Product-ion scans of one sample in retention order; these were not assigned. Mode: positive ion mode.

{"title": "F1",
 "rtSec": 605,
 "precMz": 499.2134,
 "ms2": {"392.1569": 100,"353.1490": 46,"335.1372": 45,"499.2174": 39,"371.1981": 33,"325.1514": 31,"331.1646": 30,"384.1900": 28,"410.1727": 28,"481.2086": 23,"364.1607": 22,"481.2418": 18,"366.1726": 17,"157.0971": 17}}

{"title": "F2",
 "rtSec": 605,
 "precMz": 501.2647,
 "ms2": {"373.2087": 100,"284.1639": 35,"412.2177": 25,"384.2233": 23,"171.0762": 19,"394.1676": 12,"189.0891": 8,"483.2517": 8,"256.1673": 8,"313.1807": 7,"188.1037": 7,"203.1420": 6,"285.2056": 5,"465.2054": 5}}

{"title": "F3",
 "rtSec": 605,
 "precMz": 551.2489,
 "ms2": {"551.2528": 100,"365.1802": 14,"342.2329": 7,"480.1944": 6,"257.1221": 4,"371.1581": 4,"381.1606": 4,"549.4888": 4,"268.1726": 3,"436.2652": 3,"462.2158": 3,"303.0815": 2,"116.0700": 2,"173.0828": 2}}

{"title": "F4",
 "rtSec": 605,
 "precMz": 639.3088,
 "ms2": {"639.3085": 100,"485.2415": 19,"493.2462": 13,"315.1673": 8,"582.2982": 7,"621.3262": 5,"339.1638": 3,"621.2885": 3,"155.0825": 3,"475.2230": 3,"396.1821": 3,"127.0866": 3,"268.1296": 2,"465.2692": 2}}

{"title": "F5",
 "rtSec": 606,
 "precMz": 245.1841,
 "ms2": {"197.0946": 100,"86.0988": 90,"199.1787": 16,"158.9764": 10,"132.1018": 9,"227.1425": 7,"181.1001": 5,"227.1746": 5,"145.9650": 4,"202.1065": 3,"157.0320": 3,"203.0848": 3,"195.1504": 2}}

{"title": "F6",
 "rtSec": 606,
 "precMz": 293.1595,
 "ms2": {"293.1623": 100,"275.1507": 22,"247.1105": 15,"147.0439": 13,"259.1097": 8,"276.1353": 5,"182.0821": 5,"233.1358": 3,"136.0745": 3,"201.1102": 3,"130.0913": 2,"255.0921": 2,"255.1665": 2,"159.9830": 2}}

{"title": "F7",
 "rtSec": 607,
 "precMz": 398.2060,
 "ms2": {"244.1623": 100,"370.1923": 88,"72.0817": 42,"254.1186": 37,"226.1087": 35,"311.1202": 29,"86.0986": 26,"299.1572": 26,"226.1265": 25,"398.2039": 23,"226.1557": 22,"396.2217": 20,"294.0736": 17,"230.0772": 15}}

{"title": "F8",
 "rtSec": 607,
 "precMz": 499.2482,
 "ms2": {"392.1606": 100,"371.1895": 78,"384.1898": 59,"335.1334": 54,"353.1549": 53,"366.1786": 50,"481.2341": 47,"327.1619": 38,"325.1538": 36,"364.1613": 30,"353.1864": 30,"313.1582": 28,"256.1369": 27,"331.1647": 27}}

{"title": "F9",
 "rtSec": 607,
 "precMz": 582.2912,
 "ms2": {"582.2886": 100,"396.1828": 22,"412.2270": 13,"268.1342": 6,"339.1590": 6,"311.1713": 5,"339.1742": 5,"368.2187": 2,"244.1358": 2,"351.1781": 2,"493.2330": 2,"396.2111": 2,"187.1051": 2,"469.2060": 2}}

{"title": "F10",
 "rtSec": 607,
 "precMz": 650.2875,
 "ms2": {"318.1318": 100,"279.1372": 12,"566.2545": 9,"596.2703": 9,"251.1389": 7,"297.1481": 6,"249.1233": 6,"578.2468": 6,"566.2331": 6,"171.0755": 5,"596.2354": 5,"269.1512": 4,"189.0916": 4,"300.1211": 3}}

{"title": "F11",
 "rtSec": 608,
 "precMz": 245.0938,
 "ms2": {"197.0939": 100,"86.0985": 56,"245.0970": 34,"199.1837": 7,"132.1027": 6,"227.1401": 4,"181.1015": 3,"227.1560": 2}}

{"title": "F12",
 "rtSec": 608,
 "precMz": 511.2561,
 "ms2": {"511.2568": 100,"383.1994": 34,"339.1688": 14,"396.1880": 13,"396.2048": 11,"268.1344": 10,"226.1247": 8,"171.0727": 7,"127.0462": 6,"341.1688": 5,"341.1891": 5,"339.1808": 5,"244.1564": 5,"414.1957": 4}}

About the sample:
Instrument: TripleTOF 5600
Sample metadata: run type: medium control; material: culture medium; treatment: 1 M NaCl (optimal); method: TripleTOF 5600+ positive, Phenyl-Hexyl nanoLC
Dataset: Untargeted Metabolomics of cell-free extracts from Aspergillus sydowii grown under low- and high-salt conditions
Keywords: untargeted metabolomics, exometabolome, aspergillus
